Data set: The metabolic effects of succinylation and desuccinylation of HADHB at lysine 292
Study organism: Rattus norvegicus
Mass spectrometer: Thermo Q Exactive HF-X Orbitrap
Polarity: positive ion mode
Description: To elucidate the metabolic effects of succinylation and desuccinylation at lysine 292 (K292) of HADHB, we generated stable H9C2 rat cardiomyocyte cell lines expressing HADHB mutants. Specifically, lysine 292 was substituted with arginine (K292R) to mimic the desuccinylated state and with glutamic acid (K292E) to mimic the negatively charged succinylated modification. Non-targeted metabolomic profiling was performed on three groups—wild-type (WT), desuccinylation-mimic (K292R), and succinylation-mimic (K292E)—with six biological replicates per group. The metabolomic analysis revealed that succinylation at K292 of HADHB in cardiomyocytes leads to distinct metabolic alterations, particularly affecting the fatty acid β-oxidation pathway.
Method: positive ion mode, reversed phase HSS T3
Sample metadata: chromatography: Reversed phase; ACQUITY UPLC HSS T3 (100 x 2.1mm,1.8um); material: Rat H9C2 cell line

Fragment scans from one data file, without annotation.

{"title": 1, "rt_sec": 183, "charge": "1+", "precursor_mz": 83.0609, "ms2": [[55.055, 626], [56.050, 612], [83.061, 999]]}

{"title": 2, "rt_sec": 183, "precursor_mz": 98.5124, "ms2": [[56.966, 546], [71.050, 268], [78.000, 999], [80.974, 329], [81.070, 315], [87.005, 970]]}

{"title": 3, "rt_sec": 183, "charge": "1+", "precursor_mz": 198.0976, "ms2": [[70.959, 17], [111.985, 49], [112.079, 35], [112.988, 17], [116.972, 21], [132.959, 81], [133.960, 30], [140.072, 445], [150.968, 20], [155.974, 70], [156.977, 52], [157.975, 19], [173.985, 15], [174.987, 9], [175.985, 18], [198.097, 999]]}

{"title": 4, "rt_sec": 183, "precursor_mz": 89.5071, "ms2": [[72.045, 999], [72.081, 151], [72.938, 22], [73.048, 29], [77.999, 46], [87.004, 46]]}

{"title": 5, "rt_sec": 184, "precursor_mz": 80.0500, "ms2": [[53.039, 13], [80.050, 999]]}

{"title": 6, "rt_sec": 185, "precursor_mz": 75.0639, "ms2": [[74.060, 999], [74.097, 9], [75.064, 101]]}

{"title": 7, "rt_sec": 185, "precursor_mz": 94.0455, "ms2": [[53.039, 24], [55.055, 24], [57.058, 22], [62.025, 499], [63.023, 20], [67.055, 134], [71.029, 999], [71.074, 44], [72.028, 51], [80.035, 25], [82.014, 50], [91.055, 24]]}

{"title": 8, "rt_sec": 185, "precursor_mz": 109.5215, "ms2": [[68.994, 29], [72.938, 27], [77.002, 58], [77.999, 999], [86.007, 47], [87.005, 701]]}

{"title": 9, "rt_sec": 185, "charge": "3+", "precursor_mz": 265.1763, "ms2": [[60.056, 140], [70.066, 999], [72.081, 308], [84.081, 102], [86.097, 815], [110.071, 713], [112.087, 446], [113.071, 61], [114.594, 119], [115.087, 97], [122.071, 56], [132.103, 43], [140.081, 50], [157.108, 170], [169.132, 62], [174.451, 74], [175.119, 51], [183.123, 169], [183.784, 65], [197.122, 43], [211.155, 107], [213.135, 50], [225.169, 58], [227.483, 231], [227.815, 45], [228.182, 177], [254.161, 56], [256.177, 123], [271.176, 44], [275.170, 116], [284.176, 70], [288.204, 76], [377.239, 53], [393.233, 41], [401.284, 79], [410.258, 46]]}

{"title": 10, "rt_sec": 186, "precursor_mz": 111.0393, "ms2": [[72.937, 44], [77.999, 680], [78.999, 322], [79.997, 46], [87.005, 521], [88.005, 999], [89.002, 132], [97.010, 76]]}

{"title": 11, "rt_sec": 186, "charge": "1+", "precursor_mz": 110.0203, "ms2": [[68.994, 35], [72.938, 23], [77.002, 22], [77.999, 999], [78.999, 49], [87.005, 706], [88.005, 146]]}

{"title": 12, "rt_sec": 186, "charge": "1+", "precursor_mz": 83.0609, "ms2": [[55.055, 452], [56.050, 528], [62.971, 167], [83.061, 999]]}

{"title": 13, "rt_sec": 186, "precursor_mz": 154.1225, "ms2": [[71.941, 32], [72.938, 582], [83.049, 31], [90.948, 56], [98.060, 63], [112.967, 36], [113.963, 999], [131.974, 118], [154.122, 500]]}

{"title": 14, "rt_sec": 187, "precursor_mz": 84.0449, "ms2": [[55.055, 98], [56.050, 230], [84.044, 999]]}

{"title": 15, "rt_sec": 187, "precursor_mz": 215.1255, "ms2": [[72.938, 24], [90.948, 63], [114.948, 65], [131.951, 31], [131.974, 37], [132.958, 999], [133.927, 30], [133.960, 22], [149.960, 150], [150.969, 348], [155.974, 53], [173.960, 77], [173.985, 44], [174.979, 21], [191.973, 341], [209.981, 27], [215.127, 154]]}

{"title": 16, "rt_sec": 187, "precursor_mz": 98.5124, "ms2": [[56.966, 522], [71.050, 178], [77.999, 999], [80.974, 376], [81.070, 235], [87.005, 695]]}

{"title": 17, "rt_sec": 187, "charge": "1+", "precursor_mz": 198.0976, "ms2": [[70.959, 16], [111.985, 41], [112.078, 34], [112.987, 20], [116.972, 25], [132.958, 83], [133.960, 34], [140.072, 461], [150.968, 16], [155.974, 65], [156.977, 58], [157.974, 21], [173.985, 14], [174.986, 12], [175.985, 21], [198.098, 999]]}

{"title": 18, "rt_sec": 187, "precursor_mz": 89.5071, "ms2": [[72.045, 999], [72.081, 139], [73.048, 30], [77.999, 49], [87.005, 44]]}

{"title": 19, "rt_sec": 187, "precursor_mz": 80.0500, "ms2": [[53.039, 12], [80.050, 999]]}

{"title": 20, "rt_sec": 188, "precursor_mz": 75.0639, "ms2": [[74.060, 999], [74.097, 7], [75.064, 98]]}

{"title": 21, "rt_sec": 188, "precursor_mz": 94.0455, "ms2": [[53.039, 25], [55.055, 24], [62.025, 433], [63.023, 25], [67.055, 108], [71.029, 999], [71.074, 48], [72.028, 57], [80.035, 27], [82.014, 48], [91.055, 26]]}

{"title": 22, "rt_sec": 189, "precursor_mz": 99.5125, "ms2": [[80.974, 691], [81.071, 999], [88.005, 888]]}

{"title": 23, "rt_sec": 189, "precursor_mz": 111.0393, "ms2": [[69.070, 34], [72.938, 40], [77.999, 713], [78.999, 307], [79.997, 47], [87.005, 508], [88.005, 999], [89.002, 119], [97.010, 78]]}

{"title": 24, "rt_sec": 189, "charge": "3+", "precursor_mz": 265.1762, "ms2": [[60.056, 140], [70.066, 999], [72.081, 263], [84.081, 87], [86.097, 762], [110.071, 705], [112.087, 418], [113.072, 55], [114.594, 130], [115.087, 89], [122.071, 52], [132.101, 43], [136.063, 57], [140.081, 56], [145.064, 216], [157.108, 132], [169.134, 58], [174.451, 51], [183.125, 174], [183.784, 75], [197.122, 42], [211.156, 118], [212.147, 44], [213.135, 45], [225.170, 56], [227.483, 169], [227.816, 66], [228.181, 207], [254.158, 72], [256.176, 109], [275.169, 111], [284.175, 87], [288.205, 61], [340.717, 73], [377.239, 52], [401.284, 74]]}

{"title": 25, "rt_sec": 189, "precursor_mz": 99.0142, "ms2": [[56.966, 274], [77.999, 999], [80.974, 413], [81.070, 437], [87.005, 892]]}

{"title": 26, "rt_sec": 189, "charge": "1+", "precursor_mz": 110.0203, "ms2": [[68.994, 20], [72.938, 28], [77.002, 22], [77.999, 999], [79.000, 48], [87.005, 755], [88.005, 133]]}

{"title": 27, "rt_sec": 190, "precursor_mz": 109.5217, "ms2": [[68.994, 26], [72.938, 28], [77.002, 79], [77.999, 999], [86.007, 55], [87.005, 709]]}

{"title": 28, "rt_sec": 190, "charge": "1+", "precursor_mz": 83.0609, "ms2": [[55.055, 432], [56.050, 492], [83.061, 999]]}

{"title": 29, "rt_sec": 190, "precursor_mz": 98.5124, "ms2": [[56.966, 659], [77.999, 999], [80.974, 388], [81.070, 291], [87.005, 900]]}

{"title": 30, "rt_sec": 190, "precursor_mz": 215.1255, "ms2": [[72.938, 21], [90.948, 60], [114.948, 64], [131.951, 35], [131.974, 38], [132.958, 999], [133.927, 44], [149.960, 144], [150.969, 322], [151.939, 21], [155.974, 55], [167.972, 21], [173.960, 71], [173.985, 44], [174.979, 23], [191.970, 318], [209.981, 28], [215.127, 180]]}

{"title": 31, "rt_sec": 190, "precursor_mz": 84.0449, "ms2": [[55.055, 70], [56.050, 272], [67.055, 22], [84.045, 999]]}

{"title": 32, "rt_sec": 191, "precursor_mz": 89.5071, "ms2": [[72.045, 999], [72.081, 165], [73.048, 25], [77.999, 43], [87.005, 36]]}

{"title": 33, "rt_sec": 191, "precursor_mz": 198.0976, "ms2": [[69.070, 16], [70.959, 57], [72.938, 16], [98.962, 23], [111.985, 157], [112.078, 31], [112.987, 57], [113.964, 12], [113.984, 13], [114.948, 26], [115.964, 25], [116.972, 78], [129.994, 10], [131.995, 30], [132.958, 265], [133.960, 89], [134.958, 28], [140.073, 445], [150.969, 81], [151.971, 27], [152.969, 16], [155.974, 245], [156.977, 167], [157.974, 59], [173.985, 58], [174.987, 47], [175.985, 70], [198.098, 999]]}

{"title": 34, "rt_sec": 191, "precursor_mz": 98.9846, "ms2": [[56.966, 7], [77.999, 22], [80.974, 7], [81.070, 8], [87.005, 20], [98.984, 999]]}

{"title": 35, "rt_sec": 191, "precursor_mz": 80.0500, "ms2": [[53.039, 13], [80.050, 999]]}

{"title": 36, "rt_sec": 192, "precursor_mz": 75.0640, "ms2": [[74.060, 999], [74.096, 7], [75.064, 99]]}

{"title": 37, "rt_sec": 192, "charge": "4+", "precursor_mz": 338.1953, "ms2": [[104.053, 238], [110.071, 999], [120.080, 62], [129.102, 612], [130.087, 146], [141.102, 83], [143.082, 112], [147.113, 140], [162.103, 57], [166.060, 63], [171.114, 53], [178.135, 65], [185.091, 84], [195.112, 69], [201.122, 72], [213.085, 213], [223.156, 228], [224.177, 65], [226.156, 171], [232.647, 54], [234.122, 49], [241.161, 185], [251.150, 365], [255.158, 83], [260.197, 90], [264.171, 137], [348.163, 80], [361.714, 97], [366.177, 193], [397.257, 105], [412.256, 60], [435.233, 102], [463.232, 118], [510.345, 69], [625.360, 94], [722.417, 89]]}

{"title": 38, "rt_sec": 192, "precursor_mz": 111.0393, "ms2": [[68.994, 20], [69.070, 26], [72.938, 38], [77.999, 899], [78.999, 294], [79.997, 43], [87.005, 696], [88.005, 999], [89.002, 143], [97.010, 98]]}

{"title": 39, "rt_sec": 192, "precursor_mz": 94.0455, "ms2": [[53.039, 28], [55.055, 25], [57.058, 22], [62.025, 457], [63.023, 30], [67.055, 112], [71.029, 999], [71.074, 54], [72.028, 52], [77.039, 24], [80.035, 32], [82.014, 54], [91.055, 29]]}

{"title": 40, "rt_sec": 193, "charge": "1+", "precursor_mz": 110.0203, "ms2": [[68.994, 25], [77.002, 23], [77.999, 999], [78.999, 61], [87.005, 772], [88.004, 128]]}
